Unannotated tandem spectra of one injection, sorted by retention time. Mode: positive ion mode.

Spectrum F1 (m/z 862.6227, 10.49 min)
146.9796 122
184.0728 999
185.0780 64
186.0767 86
203.1413 63
207.9993 85
214.1163 63
259.1136 64
263.0839 65
264.2682 92
282.2799 67
373.1183 79
490.2869 71
502.4953 130
518.5054 66
520.5060 326
521.5125 65
534.3394 67
538.5142 116
539.5219 76
587.5318 84
606.5771 71
794.6071 107
802.5207 116
844.6382 79
858.6119 64
860.5887 76
862.6158 99

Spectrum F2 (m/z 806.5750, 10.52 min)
146.9816 105
184.0727 999
185.0762 89
361.2733 46
605.5431 34
625.5163 41
627.5396 36
749.5135 98
751.5232 72
806.5867 33

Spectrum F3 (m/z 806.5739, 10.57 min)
86.0968 30
146.9811 112
184.0733 999
185.0764 99
264.2697 43
361.2739 53
625.5154 63
627.5309 35
747.4839 37
749.4983 42
751.5228 62
803.6804 41

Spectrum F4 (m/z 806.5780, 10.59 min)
146.9827 171
184.0733 999
185.0738 80
264.2726 44
361.2726 44
603.5379 40
605.5428 45
625.5178 71
627.5381 37
749.5041 68
751.5249 98
802.6663 30
803.6706 43

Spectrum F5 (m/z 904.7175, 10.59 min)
125.1290 31
146.9842 32
184.0728 999
185.0752 58
215.1272 37
219.1636 33
243.0294 31
261.0397 42
283.0224 51
369.2206 32
409.3779 43
559.5086 41
565.5383 38
627.5519 55
628.5331 63
786.5993 34
833.6660 50
836.6035 34
842.6084 68
900.6989 116
901.7056 59
902.6212 53
902.6879 144
904.7209 176

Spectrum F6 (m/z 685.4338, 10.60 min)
104.1126 54
113.0602 70
123.0398 51
179.1144 55
182.1259 58
184.0748 166
195.1025 56
211.0932 64
223.0661 61
239.1040 104
251.1217 76
253.0980 63
254.1480 52
255.1151 117
263.0970 69
265.1019 51
279.1227 69
291.2617 71
343.1561 92
350.2427 54
411.3049 58
425.3216 65
495.2774 54
496.2660 81
500.4140 54
609.3015 58
665.4572 52
685.4327 999

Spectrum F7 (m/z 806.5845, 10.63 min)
146.9807 97
184.0730 999
185.0730 50
186.0750 30
264.2677 52
361.2705 64
389.3178 30
605.5472 39
625.5153 85
626.5179 41
627.5317 64
749.5078 98
750.5233 30
751.5256 89
803.6624 42
804.5655 40

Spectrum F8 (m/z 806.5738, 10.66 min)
146.9814 138
184.0731 999
185.0765 75
186.0781 31
264.2694 32
337.2709 39
625.5103 70
627.5361 67
749.5096 74
751.5215 94
802.6722 31
804.6747 37
806.5660 61

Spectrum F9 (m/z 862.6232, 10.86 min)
123.0446 64
184.0731 604
185.0784 68
207.9960 76
237.0907 95
252.2690 119
253.1423 62
264.2675 753
265.2649 112
282.2751 266
490.5015 134
491.4994 64
502.5005 257
503.5056 104
504.5044 112
520.4352 65
520.5067 999
521.5079 300
522.5174 168
538.5208 71
725.5630 69
793.5870 80
794.6009 65
801.5374 124
844.6142 365
845.6145 171
846.6223 76
862.6241 68

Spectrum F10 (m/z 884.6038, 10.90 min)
137.0643 27
184.0732 358
185.0755 34
280.1162 21
283.1102 19
305.1322 26
305.9812 24
367.2081 19
400.3659 20
413.2608 23
429.3962 22
431.1073 23
538.5319 27
552.4967 23
575.5074 19
607.5732 20
652.4379 19
700.5616 22
759.5453 24
817.5884 30
818.5860 32
820.5347 20
826.5268 20
880.7112 37
881.7009 49
882.4805 24
882.7083 31
884.6030 999

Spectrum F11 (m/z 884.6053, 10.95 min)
153.1424 6
155.1032 9
184.0745 109
185.0762 22
194.0887 6
253.1043 7
271.1888 8
283.0189 8
287.0942 6
341.2807 6
351.2602 7
415.3170 6
493.2758 7
538.5153 6
556.5306 9
558.5739 6
628.5486 9
699.5146 8
786.6793 7
788.6202 6
816.5806 8
818.6085 6
823.5071 8
879.6874 6
880.6945 7
880.7369 8
882.7059 12
884.6042 999

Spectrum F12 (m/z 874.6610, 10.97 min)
146.9785 50
184.0724 999
813.5763 43
814.5779 67
815.5793 35
817.5967 56
872.6495 97
874.6677 102

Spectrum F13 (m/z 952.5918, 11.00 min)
121.0941 66
168.1498 91
232.1016 57
255.1236 67
279.1234 68
279.1468 54
336.2161 62
433.2446 67
442.2009 62
477.2456 79
520.4893 83
521.2661 90
523.2432 59
538.5026 56
687.7327 58
753.5653 55
764.5565 74
770.5602 61
814.6149 77
844.5900 71
884.2551 66
884.5219 61
884.6036 999
885.6070 426
886.5306 72
906.5864 80
948.7433 87
952.5971 59

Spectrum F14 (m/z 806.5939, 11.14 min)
146.9817 66
184.0726 999
185.0746 82
264.2664 73
605.5457 32
749.5042 48
751.5117 37
803.6701 31

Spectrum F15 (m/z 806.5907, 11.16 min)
125.0005 34
146.9818 62
184.0736 999
185.0772 94
186.0779 38
264.2671 75
605.5513 34
625.5174 52
627.5364 48
749.5096 72
751.5210 73
802.6576 31
804.5555 39

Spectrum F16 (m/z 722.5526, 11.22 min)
184.0730 999
185.0760 82
542.4936 38
666.4723 32
720.5849 45
722.5526 723

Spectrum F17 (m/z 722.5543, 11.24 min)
184.0732 999
185.0791 76
542.4915 75
666.4828 36
720.5883 56
722.5545 598

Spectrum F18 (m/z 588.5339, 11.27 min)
123.0406 65
143.1313 54
165.0893 62
169.1131 47
173.1294 47
181.0846 130
183.0690 46
191.1755 67
215.1588 46
221.1458 46
223.0899 57
237.1123 132
249.1428 49
263.1283 71
267.1550 46
272.1980 45
281.1248 47
283.1136 47
287.2334 52
291.2422 47
295.1669 46
321.2025 50
409.2261 53
420.3094 54
488.2720 47
518.4829 60
585.4791 47
588.5327 999

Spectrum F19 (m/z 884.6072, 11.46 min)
116.0885 19
152.0888 21
184.0718 181
184.1028 19
185.0764 31
221.1092 18
222.1116 15
239.0853 16
253.2775 15
263.1216 17
267.1974 18
306.9879 14
356.1830 22
377.1576 19
383.2028 18
395.1700 15
409.2507 15
445.2547 18
495.2147 18
515.2512 17
530.2539 20
698.6458 15
703.5782 15
810.5972 15
819.6078 16
881.6941 26
882.7580 24
884.6098 999

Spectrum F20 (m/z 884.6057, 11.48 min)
138.0332 16
159.1152 19
177.0846 13
184.0719 188
185.0753 53
186.0738 17
197.0839 15
231.2150 16
279.2758 13
283.0245 17
312.9868 19
315.2710 15
341.0702 17
349.1587 21
367.1782 15
405.2289 13
407.1725 16
541.4611 17
547.4493 13
617.3110 14
627.5668 15
682.5435 13
697.6251 13
771.4863 13
881.7589 29
882.5700 15
882.7345 36
884.6050 999

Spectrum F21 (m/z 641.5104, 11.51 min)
113.0587 62
124.0857 64
209.0750 65
209.1172 60
210.0805 72
223.0934 77
236.0030 63
237.1091 81
249.1156 69
254.1494 84
275.1674 78
275.2011 78
277.1419 71
277.1735 74
295.1576 72
302.2131 77
319.2122 90
328.3335 63
339.2821 153
341.1521 67
351.1787 67
367.1887 62
381.1910 66
395.1690 67
502.3086 66
638.6523 85
639.5198 72
641.5118 999

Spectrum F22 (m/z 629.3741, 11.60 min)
99.0683 54
113.0958 41
131.0681 43
132.9888 40
137.0558 36
139.1179 52
210.1239 50
213.1122 52
223.0680 32
237.1119 45
276.1706 43
277.1861 42
282.0861 43
286.3004 32
305.1690 32
325.1579 67
334.7231 44
369.1862 31
417.3625 44
553.3275 38
571.4339 34
571.4980 37
571.5347 61
585.5655 32
598.6182 39
609.4032 36
627.5400 57
629.3740 999

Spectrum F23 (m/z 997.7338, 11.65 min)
371.0964 75
742.5614 33
768.5863 30
992.7032 68
993.7067 372
994.7115 999
995.7189 626
997.7292 187

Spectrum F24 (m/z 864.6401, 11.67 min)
162.9569 80
181.0925 56
184.0728 301
223.0856 67
256.2603 84
264.2668 624
265.2738 182
266.2713 79
266.2928 64
282.2798 153
284.2936 117
302.3030 119
502.4885 178
503.5097 80
505.5137 86
520.5042 461
521.5065 315
522.5216 999
523.5286 382
524.5337 144
540.5346 813
541.5296 278
795.5869 70
803.5923 61
804.5573 82
844.6151 169
845.6127 156
862.6934 59

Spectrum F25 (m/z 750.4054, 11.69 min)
184.0730 608
185.0763 74
361.2711 56
605.5496 53
709.3793 999
710.3820 402
711.3785 505
712.3813 143

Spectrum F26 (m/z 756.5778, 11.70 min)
146.9830 63
164.0066 37
184.0731 999
239.1297 30
339.2866 32
362.2779 56
363.2854 43
441.2353 38
613.5537 37
695.3441 33
697.4783 34
711.3839 159
712.3824 488
713.3840 172
714.3918 45

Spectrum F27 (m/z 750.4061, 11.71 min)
184.0733 645
185.0785 45
361.2738 47
605.5539 34
707.4946 42
709.3795 999
710.3820 421
711.3795 492
712.3846 158

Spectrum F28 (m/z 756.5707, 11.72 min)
146.9804 41
164.0087 38
184.0727 999
185.0784 34
337.2772 88
339.2895 31
363.2917 31
573.4816 40
613.5548 35
697.4727 69
711.3811 222
712.3823 481
713.3875 132
714.3822 39

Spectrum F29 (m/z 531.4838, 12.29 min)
117.0635 68
122.1081 100
127.0813 100
139.0601 107
185.1170 83
188.0740 100
192.1260 85
193.0788 91
194.0874 67
195.1001 61
197.0398 81
227.0848 63
233.1482 86
253.1028 63
263.1200 66
273.1508 90
297.1329 57
323.0462 81
349.2237 90
363.2851 62
371.1698 67
469.3613 66
475.3559 58
528.2381 62
529.3555 77
529.4114 118
531.4858 999

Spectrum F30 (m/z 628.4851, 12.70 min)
123.0440 110
135.0860 47
151.1492 45
179.1064 65
181.0806 58
194.1187 47
195.1004 47
236.1148 41
249.1220 42
251.0848 41
253.1045 66
264.2737 52
269.1232 44
273.1775 43
311.1432 69
321.1599 60
321.2050 68
338.1560 54
341.1977 44
355.1864 44
382.2746 48
403.2853 39
495.1850 44
501.4549 52
512.2509 41
560.4977 999
561.5051 183
626.3189 55

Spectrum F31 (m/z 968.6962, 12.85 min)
123.0423 90
231.1733 87
263.2635 88
264.2700 712
418.3706 87
577.3285 91
612.6044 319
627.5836 92
628.6032 389
630.6177 802
645.5558 87
659.6443 88
743.5751 110
768.5986 255
769.5787 166
785.5975 120
805.5489 111
810.6069 95
831.5920 153
952.7076 225
952.7844 94
953.7540 132
954.7234 144
955.7073 98
964.7079 151
965.6771 198
966.6836 497
968.7012 999

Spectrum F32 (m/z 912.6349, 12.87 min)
81.0664 104
125.0932 66
138.0582 95
184.0757 156
275.1422 60
277.1019 66
283.0184 66
299.1192 68
301.1257 69
335.1735 87
340.2891 69
372.0972 62
446.1075 83
463.3769 92
483.2216 67
484.2624 58
506.2470 58
541.2560 58
575.5630 84
742.5820 83
783.5131 66
784.5805 85
846.6301 79
849.6635 66
909.5450 59
909.7211 86
910.5232 100
912.6384 999

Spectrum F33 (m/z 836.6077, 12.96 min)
86.0982 89
137.0565 64
146.9815 152
184.0726 999
207.9962 117
226.0871 57
477.3613 61
483.2599 56
627.5312 67
629.5609 91
631.5645 59
650.5792 72
651.5282 117
652.5976 80
653.5371 139
653.6085 110
654.5522 197
747.4979 108
768.5933 126
772.5237 93
774.5751 112
775.5253 128
776.5847 173
777.5369 209
777.6248 72
778.5302 54
834.5815 152
836.6184 538

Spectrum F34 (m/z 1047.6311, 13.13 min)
94.0386 47
123.0416 110
137.0582 58
181.0800 53
195.1010 86
255.1198 94
381.1466 166
381.1827 412
381.2658 68
382.1906 70
383.0872 50
383.1683 457
383.2036 417
384.1618 56
384.1937 92
385.1819 999
386.1844 204
387.2000 215
387.2389 48
730.5714 45
742.5527 75
769.5876 99
809.5991 44
810.5948 53
816.5768 58
834.8412 41
912.6262 42
1044.5686 41

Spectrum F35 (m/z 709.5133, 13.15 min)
184.0724 999
185.0741 117
187.0695 41
197.0814 70
337.1965 54
395.2299 46
413.2383 45
439.2021 69
494.2907 46
495.2630 511
496.2644 193
529.3007 45
551.3295 653
552.3342 362
553.3299 115
556.3764 40
577.3995 39
579.3057 39
607.3903 768
608.3939 469
609.3856 43
609.4211 114
610.4105 62
651.4131 41
663.4491 653
664.4644 192
665.4534 93
666.4596 46

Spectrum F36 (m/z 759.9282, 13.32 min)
184.0732 999
185.0769 46
204.0868 82
274.0927 132
337.2782 40
366.1388 95
367.1414 36
520.5083 48
521.5194 32

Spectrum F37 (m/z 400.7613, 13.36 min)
86.0972 82
91.0537 129
169.0298 86
184.0280 73
184.0733 999
185.0074 97
185.0784 86
213.9484 75
214.9355 94
237.9907 203
251.1324 120
253.9812 98
255.0716 71
256.0028 537
256.1322 123
258.0157 74
258.0541 88
264.2683 168
273.1606 77
274.0115 118
287.1432 96
337.1763 116
355.1933 147
357.1940 77
357.2256 111
370.2484 116
379.7437 70
399.1910 98

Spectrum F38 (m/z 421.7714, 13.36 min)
86.0969 108
95.0870 159
163.0154 277
184.0698 128
203.0399 112
213.9526 296
231.9699 106
241.9708 121
250.0739 86
268.0876 106
269.9745 152
319.1907 97
327.1616 109
330.0438 110
333.1647 124
335.1670 382
336.1682 201
337.1775 166
338.1807 172
339.2233 362
343.1946 90
353.1775 169
355.1908 999
356.1942 273
357.2106 112
361.2070 101
369.2052 121
398.2191 117

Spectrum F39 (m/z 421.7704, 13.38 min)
81.0730 343
86.0953 315
163.0140 236
184.0738 479
189.0009 241
213.9546 322
226.9389 362
244.9587 331
256.0023 236
264.2661 214
269.9831 210
295.1933 213
329.1707 238
330.0422 231
331.2156 396
333.1594 303
335.1652 724
337.1785 698
339.2240 572
340.2215 230
343.1929 395
355.1926 999
356.1950 331
357.1487 218
357.1968 289
357.2323 231
369.2088 329
375.2311 221

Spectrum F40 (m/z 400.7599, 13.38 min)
86.0941 173
104.1086 164
164.9863 162
184.0729 709
195.9435 171
213.0481 147
214.9335 150
216.9756 168
226.9400 196
243.0684 256
252.9575 145
255.0186 195
256.0032 999
264.2712 323
274.0146 364
295.1935 172
331.2095 237
333.1682 154
337.1822 178
339.2254 175
347.1894 159
355.1920 179
357.2283 156
361.2112 147
362.7533 165
370.2402 163
370.7439 172
388.7559 147

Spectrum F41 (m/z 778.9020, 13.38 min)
184.0728 999
186.0796 83
264.2646 113
337.2661 101
361.2725 422
362.2702 95
387.2885 226
388.2916 163
389.3006 178
390.3073 80
392.2901 198
418.3090 71
520.5039 135
624.3512 95
633.3539 689
633.8550 434
634.3508 226
635.3569 72
637.5564 156
638.5463 85
639.5637 117
641.5837 73
770.4027 99
770.8994 109
775.6380 93
776.5621 83
776.6404 68
778.9026 73

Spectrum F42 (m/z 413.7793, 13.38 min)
86.0951 471
213.9523 229
213.9777 223
216.9818 185
231.9895 208
273.9964 161
319.1927 236
321.2092 249
331.2056 236
335.1660 379
335.2018 201
337.1940 511
338.2065 272
339.2238 999
340.2226 320
341.2321 299
343.1950 215
349.1710 168
351.1571 209
355.1931 419
357.2246 891
358.2305 268
359.1619 175
359.2567 304
361.2057 205
364.1959 184
374.8299 229
394.2151 204

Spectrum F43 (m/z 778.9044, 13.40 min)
184.0746 999
264.2739 130
337.2751 104
361.2706 358
367.1520 96
386.2769 100
387.2886 213
389.3007 372
392.2921 278
393.3136 97
418.3062 241
520.5076 352
605.5556 93
633.3530 888
633.8598 450
634.3606 355
637.5563 235
638.5529 99
639.5686 213
640.5789 120
641.5864 195
695.1812 111
769.8907 217
770.3903 81
775.6469 151
776.5934 119
776.6402 147
778.9029 216

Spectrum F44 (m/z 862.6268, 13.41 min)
184.0707 111
267.1341 70
366.1328 73
502.4965 110
520.5093 999
521.5125 414
522.5151 138
538.5245 118
540.5249 99
557.3091 81
603.5324 657
604.5373 241
605.5424 502
606.5535 113
634.3564 73
713.3846 99
717.1085 77
773.4090 73
776.0468 73
782.8156 77
839.3188 73
844.6143 350
845.6189 175
849.1343 76
851.1476 72
860.2234 77
860.6038 82
860.9080 74

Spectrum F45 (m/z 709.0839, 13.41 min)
86.0976 44
120.0826 33
136.0758 38
171.1129 47
184.0736 999
185.0769 149
186.0762 89
200.1019 71
217.1381 61
229.1136 32
382.2634 31
383.2795 31
420.0621 41
572.7880 32
654.9335 32
662.1901 32
665.6949 38
670.3671 36
705.5915 37
706.1935 33
706.5394 187
707.0359 34
707.5363 160
709.0832 57

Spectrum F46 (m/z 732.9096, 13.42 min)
104.1085 58
120.0820 48
141.1019 40
157.1083 40
184.0731 999
185.0731 63
307.3021 53
337.2740 123
338.2751 120
339.2889 693
340.2897 123
341.3031 38
391.2749 44
392.2927 157
393.2906 70
462.2995 63
526.6158 39
545.3172 42
588.5372 90
589.5500 135
590.5472 58
591.5638 139
592.5703 103
675.5888 42
729.5680 55
730.5630 78
730.5932 87
732.9095 687

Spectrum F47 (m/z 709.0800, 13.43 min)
86.0985 41
129.1033 39
136.0749 123
157.1321 41
184.0733 999
185.0773 140
186.0764 83
199.0747 44
200.0959 32
217.1414 33
221.1252 55
240.1305 35
243.1367 58
249.1617 85
264.2671 35
268.2222 37
277.1481 33
278.1540 37
302.1310 40
565.5519 50
649.2569 34
661.2512 36
672.3919 32
690.7336 39
705.5756 72
706.5342 211
707.5409 226
709.0849 55

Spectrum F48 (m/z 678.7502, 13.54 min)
86.0977 214
110.0695 662
136.0760 145
183.0687 116
184.0709 999
185.1669 268
291.0668 111
367.1392 143
369.1849 135
380.1608 227
387.4303 115
396.7009 134
420.0601 124
452.4690 131
493.2523 109
497.2428 272
530.4559 111
565.3096 120
568.2722 125
569.8113 125
578.6149 130
599.2980 140
610.3270 363
611.3347 129
627.1469 109
663.9135 116
675.8118 119
677.2322 139

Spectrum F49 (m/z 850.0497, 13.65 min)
135.0017 96
175.0784 103
185.1639 114
213.1564 169
215.1021 95
232.1224 123
360.9801 156
474.2903 88
592.9082 85
620.0307 89
627.5525 96
639.4285 95
667.6384 130
704.8469 91
709.2908 86
721.7408 102
721.7933 84
751.2041 84
757.2582 104
758.3798 87
762.4410 116
763.6541 101
807.9976 999
808.9990 146
840.1766 112
847.2969 130
848.1954 111
850.0527 410

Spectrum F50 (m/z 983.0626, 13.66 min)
120.0706 77
135.0050 65
137.1317 60
139.0758 75
187.0694 61
219.1017 60
242.1539 77
267.1584 87
439.0681 57
526.2714 64
537.7795 69
573.2630 70
607.8150 60
690.8771 59
733.8112 57
749.2051 114
780.3179 66
784.8903 56
799.3693 63
863.8811 74
892.5629 71
903.2358 66
922.0104 999
923.0256 229
924.0041 56
976.4434 79
976.5677 63
981.1780 73

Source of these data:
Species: Homo sapiens
Acquired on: maXis
Sample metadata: method: Bruker maXis Impact II, C18 reversed-phase LC-MS/MS; material: sputum; clinical group: cystic fibrosis; extract: ethyl acetate and methanol
Dataset: Longitudinal CF Sputum Samples
